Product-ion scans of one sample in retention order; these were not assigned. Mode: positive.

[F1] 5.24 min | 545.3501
MZ                 RelativeIntensity
=====================================
528.270            24.5
527.350            100.0
518.930            14.3
513.393            24.8
512.020            18.7
509.719            26.0
503.385            14.3
501.155            37.1
489.237            31.7
487.438            71.5
486.523            17.8
485.197            64.7
483.580            10.8
472.341            8.8
469.382            8.2
463.089            36.2
460.943            7.9
460.292            10.7
459.539            13.8
455.290            9.4
442.344            11.0
441.363            9.7
440.397            8.8
423.474            24.6
405.309            9.4
377.262            28.9
278.321            9.7
183.883            13.1

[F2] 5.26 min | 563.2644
MZ                 RelativeIntensity
=====================================
546.577            13.0
545.420            91.0
544.487            71.4
543.672            12.4
527.394            10.8
521.047            6.4
519.988            3.7
519.049            13.1
507.149            100.0
506.126            4.0
505.183            37.5
504.209            26.1
503.238            61.0
501.275            8.1
487.241            5.6
481.079            36.7
478.986            11.5
478.039            14.8
476.360            5.6
467.229            4.0
465.198            6.3
435.348            6.5
421.272            4.7
416.184            8.7
363.134            3.8
337.315            11.6
261.155            7.2
243.760            7.9

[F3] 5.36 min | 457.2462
MZ                 RelativeIntensity
=====================================
440.404            6.3
439.288            100.0
438.271            3.2
421.292            6.8
415.217            4.6
413.262            13.5
411.275            4.5
401.084            3.4
399.208            17.6
397.039            17.7
375.120            5.6
372.146            4.5
345.235            3.3
343.247            6.0
328.942            3.3
287.031            3.0
267.165            3.0
261.258            4.2

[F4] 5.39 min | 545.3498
MZ                 RelativeIntensity
=====================================
527.492            100.0
526.796            35.4
518.975            25.0
513.363            19.7
509.260            9.5
504.997            12.5
501.173            38.0
487.099            43.1
485.312            22.7
482.090            14.6
478.390            20.0
470.272            16.9
462.918            32.0
461.141            17.0
459.793            13.5
454.943            8.3
433.672            15.6
416.060            9.4
406.036            9.8
404.707            15.3
403.087            8.2
395.249            7.5
388.279            6.9
385.250            8.1
306.189            24.1
266.827            8.0
184.147            11.6
174.058            9.6

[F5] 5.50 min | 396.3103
MZ                 RelativeIntensity
=====================================
379.252            22.3
378.164            22.5
361.323            11.7
355.039            6.6
338.818            12.5
337.239            53.5
336.350            12.0
281.154            11.2
267.155            15.2
255.197            11.4
253.163            5.6
241.028            18.2
235.153            40.8
227.139            14.3
217.132            100.0
179.172            10.4
175.088            11.1
161.140            14.0
157.025            12.5
153.083            5.8
151.130            10.9
149.088            7.4
139.045            7.6
137.051            15.5
135.053            9.3
97.106             9.9
94.965             8.7
84.990             47.4

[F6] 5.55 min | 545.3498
MZ                 RelativeIntensity
=====================================
527.343            100.0
526.461            13.0
519.872            9.2
519.113            6.1
513.204            14.8
510.444            9.0
509.386            13.1
508.400            12.1
503.156            13.7
501.458            24.0
488.540            5.9
487.281            5.7
486.532            20.0
485.836            11.9
485.186            46.2
481.318            24.3
478.338            25.4
462.896            28.6
460.900            12.2
460.200            10.9
446.172            21.4
389.269            10.9
385.358            7.8
357.136            15.9
341.182            8.6
260.961            11.0
249.189            7.1
184.003            6.3

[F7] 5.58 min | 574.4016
MZ                 RelativeIntensity
=====================================
565.667            3.7
557.284            21.3
556.414            28.0
555.532            9.2
548.974            4.2
542.352            5.0
538.934            7.5
533.364            4.1
530.113            7.1
517.241            6.0
516.079            6.1
515.103            12.5
514.077            10.5
511.288            3.5
492.934            11.7
492.140            3.6
489.156            7.5
487.188            100.0
485.272            4.0
441.379            5.2
431.299            26.7
375.161            4.4
313.038            3.5

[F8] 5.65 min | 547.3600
MZ                 RelativeIntensity
=====================================
528.513            60.2
486.248            34.3
455.186            58.8
377.194            58.6
353.969            28.1
312.297            40.3
305.140            45.7
128.953            100.0
118.894            38.5

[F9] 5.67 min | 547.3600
MZ                 RelativeIntensity
=====================================
538.854            9.8
530.381            40.6
529.444            100.0
528.627            51.0
521.020            8.7
515.591            7.3
512.186            5.7
511.287            13.0
503.433            13.4
490.332            9.1
488.933            22.7
487.824            8.1
487.211            31.8
474.441            8.7
473.256            8.1
465.827            6.3
465.010            13.9
462.496            9.9
455.238            10.6
449.333            6.9
435.511            7.1
417.361            6.2
413.505            6.5
391.139            6.6
377.396            7.1
305.365            5.7
262.253            7.8
223.135            5.9

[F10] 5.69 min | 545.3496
MZ                 RelativeIntensity
=====================================
529.455            6.9
528.804            13.8
527.331            100.0
526.466            22.4
509.412            58.2
505.416            19.2
501.196            13.1
498.538            17.7
487.128            25.7
485.153            43.2
484.217            9.5
473.196            10.4
472.339            22.8
462.947            27.7
460.900            17.6
460.030            18.5
444.842            27.3
436.937            10.9
425.366            15.5
419.168            7.5
416.187            7.5
409.122            9.1
390.988            15.0
378.176            15.6
343.088            10.3
305.085            11.4
249.266            6.8
128.942            34.2

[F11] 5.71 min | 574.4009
MZ                 RelativeIntensity
=====================================
551.899            3.6
487.298            21.8
486.882            3.6
431.234            73.3
410.850            10.2
375.171            100.0
304.005            3.4
283.990            3.4
253.193            3.4
242.222            3.1
225.224            3.4
212.887            3.6
200.051            4.0
164.920            3.7
118.057            4.7
107.897            4.2

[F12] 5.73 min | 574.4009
MZ                 RelativeIntensity
=====================================
557.436            19.8
556.494            19.6
555.417            12.4
541.770            3.8
539.440            4.4
538.393            3.7
530.292            3.2
516.264            4.2
515.274            8.9
514.023            7.9
493.010            4.6
489.036            3.4
487.228            100.0
431.265            26.1
399.348            3.7
375.304            4.9

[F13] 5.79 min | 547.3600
MZ                 RelativeIntensity
=====================================
545.336            38.4
528.509            53.3
512.558            38.6
470.159            32.7
465.292            64.1
455.180            59.2
405.046            32.9
377.198            55.8
371.160            47.5
317.840            40.6
221.807            32.7
174.007            35.5
146.012            33.1
134.178            35.8
128.953            100.0
109.102            43.2

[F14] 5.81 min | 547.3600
MZ                 RelativeIntensity
=====================================
538.938            9.6
538.277            7.2
530.352            42.1
529.396            100.0
528.517            17.3
520.877            8.1
515.304            11.9
512.212            6.0
511.378            13.0
503.110            22.2
501.465            5.5
489.183            14.1
488.215            7.0
487.196            33.6
486.392            6.9
465.167            11.7
462.559            6.2
461.693            5.4
460.155            9.0
459.230            5.6
456.226            5.4
455.147            8.3
435.337            5.4
433.372            7.0
431.101            5.3
371.274            5.3
323.147            7.9
289.131            7.3

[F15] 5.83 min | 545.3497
MZ                 RelativeIntensity
=====================================
528.902            17.1
527.194            100.0
511.289            27.2
509.333            20.1
504.311            27.5
501.268            40.2
487.288            34.0
486.369            16.4
485.432            26.9
483.458            28.5
475.543            15.4
463.187            14.8
460.336            91.7
451.205            15.4
433.121            8.0
416.053            15.2
415.102            12.7
375.221            19.4
369.198            21.4
359.037            12.5
357.284            22.4
331.229            7.0
327.206            6.4
324.689            9.9
273.157            25.8
207.134            6.3
185.132            70.7
184.091            13.5

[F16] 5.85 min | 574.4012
MZ                 RelativeIntensity
=====================================
574.410            8.7
487.298            19.7
431.235            76.7
375.172            100.0
319.110            5.1
128.954            3.1

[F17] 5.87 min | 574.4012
MZ                 RelativeIntensity
=====================================
557.364            11.1
556.469            15.8
555.462            6.9
524.689            3.3
514.267            5.6
489.086            3.8
487.334            100.0
431.202            19.0
375.155            3.6

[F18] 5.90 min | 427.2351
MZ                 RelativeIntensity
=====================================
418.870            12.4
410.390            12.0
409.315            100.0
408.403            3.7
404.384            4.6
391.243            3.9
383.330            9.9
369.216            18.8
368.020            5.8
367.240            13.5
357.317            4.0
345.892            6.8
345.116            64.5
343.181            9.6
340.232            4.2
315.279            17.5
311.348            4.2
307.227            4.2
303.147            6.6
299.137            6.1
297.251            3.8
287.229            14.2
269.785            4.1
269.172            56.4
261.186            5.8
237.119            4.5
129.044            9.3
111.092            3.6

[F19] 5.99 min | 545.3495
MZ                 RelativeIntensity
=====================================
528.639            10.5
527.492            100.0
526.612            10.9
525.512            13.4
513.588            16.4
509.257            16.3
507.725            6.4
503.091            11.7
489.399            9.1
487.335            59.7
485.208            29.8
463.446            10.1
461.472            9.6
419.493            6.1
389.432            29.3
387.184            33.2
275.031            29.2
255.271            12.3

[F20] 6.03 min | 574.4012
MZ                 RelativeIntensity
=====================================
557.425            4.4
556.535            5.2
555.599            4.0
514.211            3.2
487.295            100.0
452.404            7.8
431.244            22.8

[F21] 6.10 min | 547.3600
MZ                 RelativeIntensity
=====================================
538.688            3.5
530.417            53.3
529.445            100.0
528.495            36.0
527.435            3.8
515.411            8.4
511.414            7.9
505.837            11.9
502.803            7.9
493.555            4.8
489.261            10.7
488.322            42.6
487.348            42.3
486.392            8.8
463.033            3.6
449.327            3.8
441.257            5.4
431.243            6.3
417.378            3.8
411.205            3.4
402.298            3.5
401.358            6.4
375.197            5.4
339.095            4.0
262.325            5.1
228.772            5.7
193.151            3.8
184.155            5.4

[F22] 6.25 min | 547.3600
MZ                 RelativeIntensity
=====================================
541.028            7.5
538.916            9.3
530.311            85.6
529.469            100.0
528.628            53.2
518.629            7.8
515.548            26.9
511.378            28.2
504.275            11.1
503.407            7.5
502.764            7.5
490.327            28.0
489.320            19.5
488.197            13.3
487.172            56.6
486.251            24.9
485.173            18.5
463.088            9.1
444.991            7.0
435.303            6.8
433.242            11.2
431.108            9.2
415.329            6.3
399.470            14.6
389.123            15.4
371.124            6.4
279.215            6.9
267.128            6.5

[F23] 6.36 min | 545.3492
MZ                 RelativeIntensity
=====================================
466.441            3.6
455.081            4.0
274.897            4.2
234.282            3.8
222.207            3.4
185.077            19.6
184.073            100.0
147.843            4.3
103.095            3.2
93.015             3.7

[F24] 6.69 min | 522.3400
MZ                 RelativeIntensity
=====================================
186.078            28.0
185.077            41.0
184.073            100.0
104.107            4.2

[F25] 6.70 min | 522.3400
MZ                 RelativeIntensity
=====================================
504.304            100.0
503.379            24.1
502.308            4.2
485.392            4.1
185.995            23.9
185.011            38.9
184.023            85.9

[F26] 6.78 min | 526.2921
MZ                 RelativeIntensity
=====================================
508.248            100.0
467.206            3.8
385.226            38.7
180.965            4.9

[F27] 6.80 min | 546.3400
MZ                 RelativeIntensity
=====================================
546.346            16.2
528.335            9.0
186.078            22.3
185.077            33.4
184.073            100.0
105.110            11.9
104.107            41.4

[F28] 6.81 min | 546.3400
MZ                 RelativeIntensity
=====================================
529.442            3.7
528.367            100.0
527.397            85.9
526.402            3.5
186.062            3.9
185.069            9.6
184.083            32.4

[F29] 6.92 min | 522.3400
MZ                 RelativeIntensity
=====================================
522.346            14.7
504.336            11.3
186.078            27.6
185.077            38.8
184.073            100.0
105.110            13.9
104.107            44.6

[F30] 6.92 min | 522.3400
MZ                 RelativeIntensity
=====================================
504.333            100.0
503.362            26.8
502.378            4.5
186.084            5.6
185.045            8.9
184.016            23.9

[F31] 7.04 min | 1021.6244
MZ                 RelativeIntensity
=====================================
961.493            19.5
960.466            100.0
959.065            3.5
544.344            19.6
543.374            22.3
542.240            10.8
523.261            6.6
522.215            40.6
520.288            18.5
502.351            4.7
461.266            11.0

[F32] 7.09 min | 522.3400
MZ                 RelativeIntensity
=====================================
522.345            40.9
504.336            12.8
479.215            3.2
461.204            100.0
186.078            17.7
185.077            25.4
184.073            70.8
167.980            21.7
105.110            12.9
104.107            36.1

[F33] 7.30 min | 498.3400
MZ                 RelativeIntensity
=====================================
480.336            3.6
186.078            32.2
185.077            41.1
184.073            100.0
104.107            3.3

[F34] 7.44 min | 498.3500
MZ                 RelativeIntensity
=====================================
498.345            5.7
480.335            4.0
186.078            31.2
185.077            41.6
184.073            100.0
104.107            8.0

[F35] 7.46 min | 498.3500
MZ                 RelativeIntensity
=====================================
481.429            4.9
480.336            100.0
478.371            4.2
186.058            18.2
185.039            21.9
184.052            58.4

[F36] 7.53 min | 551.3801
MZ                 RelativeIntensity
=====================================
551.382            19.2
492.308            99.9
368.315            5.8
346.333            56.5
146.982            100.0

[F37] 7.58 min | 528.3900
MZ                 RelativeIntensity
=====================================
510.367            100.0
387.274            14.6
184.049            65.4

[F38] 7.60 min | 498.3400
MZ                 RelativeIntensity
=====================================
498.346            16.0
480.335            9.0
186.078            29.3
185.077            41.7
184.073            100.0
105.110            15.7
104.107            46.2

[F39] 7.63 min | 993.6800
MZ                 RelativeIntensity
=====================================
601.461            31.4
600.484            36.5
599.517            15.9
512.366            4.5
511.403            6.8
510.365            4.9
498.350            64.7
497.357            100.0
496.384            67.1
480.417            10.5
479.337            15.6
478.353            11.2

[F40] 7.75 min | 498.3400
MZ                 RelativeIntensity
=====================================
498.346            29.2
480.335            12.6
186.078            31.1
185.077            39.4
184.073            100.0
105.110            16.3
104.107            46.5

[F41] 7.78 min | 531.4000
MZ                 RelativeIntensity
=====================================
531.404            62.2
513.394            16.6
186.078            27.5
185.077            38.8
184.073            100.0
105.110            14.2
104.107            45.4

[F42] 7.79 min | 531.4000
MZ                 RelativeIntensity
=====================================
513.357            100.0
512.399            44.7
511.415            4.3
186.039            5.2
185.034            9.7
184.030            25.1

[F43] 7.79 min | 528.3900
MZ                 RelativeIntensity
=====================================
528.395            47.1
510.383            10.4
491.297            5.8
430.448            6.5
347.187            5.5
238.256            4.9
191.142            6.5
184.073            100.0
179.835            5.2
146.025            5.0
118.931            5.4
118.837            4.8
118.027            4.1
104.107            50.1

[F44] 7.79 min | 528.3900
MZ                 RelativeIntensity
=====================================
511.427            100.0
510.448            34.9
184.076            28.2

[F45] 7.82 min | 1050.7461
MZ                 RelativeIntensity
=====================================
529.399            50.1
522.355            48.9
511.389            9.1
504.345            9.4
258.110            3.2
184.073            100.0
104.107            55.3

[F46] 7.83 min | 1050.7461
MZ                 RelativeIntensity
=====================================
632.527            33.7
625.488            31.2
543.446            6.9
536.413            7.2
529.440            100.0
528.708            5.1
522.391            96.1
511.435            15.7
504.373            16.1

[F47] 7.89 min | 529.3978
MZ                 RelativeIntensity
=====================================
512.392            11.9
185.077            21.5
184.073            100.0
105.110            9.3
104.107            38.6

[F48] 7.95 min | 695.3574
MZ                 RelativeIntensity
=====================================
695.363            68.5
687.760            12.0
686.796            100.0
679.393            3.7
677.523            48.6
663.747            7.1
661.578            9.0
659.457            12.5
656.385            22.4
654.157            21.9
639.209            13.0
637.356            39.2
636.604            13.7
635.482            34.8
632.655            9.5
631.409            7.3
613.996            5.2
613.311            11.4
572.594            12.1
531.291            5.3
460.346            10.5
455.228            9.8
453.275            10.7
433.499            3.9
411.223            14.2
184.179            37.4
157.113            3.9

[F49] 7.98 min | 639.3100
MZ                 RelativeIntensity
=====================================
639.311            15.0
583.249            100.0
582.246            23.2
527.186            31.8
526.183            14.7
395.092            7.3
394.090            8.5
393.086            4.9
337.024            3.2

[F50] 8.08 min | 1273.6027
MZ                 RelativeIntensity
=====================================
805.570            3.1
637.305            29.7
628.430            3.2
604.892            3.5
581.242            100.0
526.157            6.2
525.181            27.6
393.084            11.0
337.022            4.5
266.957            3.1

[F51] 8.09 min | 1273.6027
MZ                 RelativeIntensity
=====================================
637.319            100.0
581.261            43.0
525.214            14.4

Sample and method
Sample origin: Homo sapiens
Mass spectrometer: LTQ Velos ETD
This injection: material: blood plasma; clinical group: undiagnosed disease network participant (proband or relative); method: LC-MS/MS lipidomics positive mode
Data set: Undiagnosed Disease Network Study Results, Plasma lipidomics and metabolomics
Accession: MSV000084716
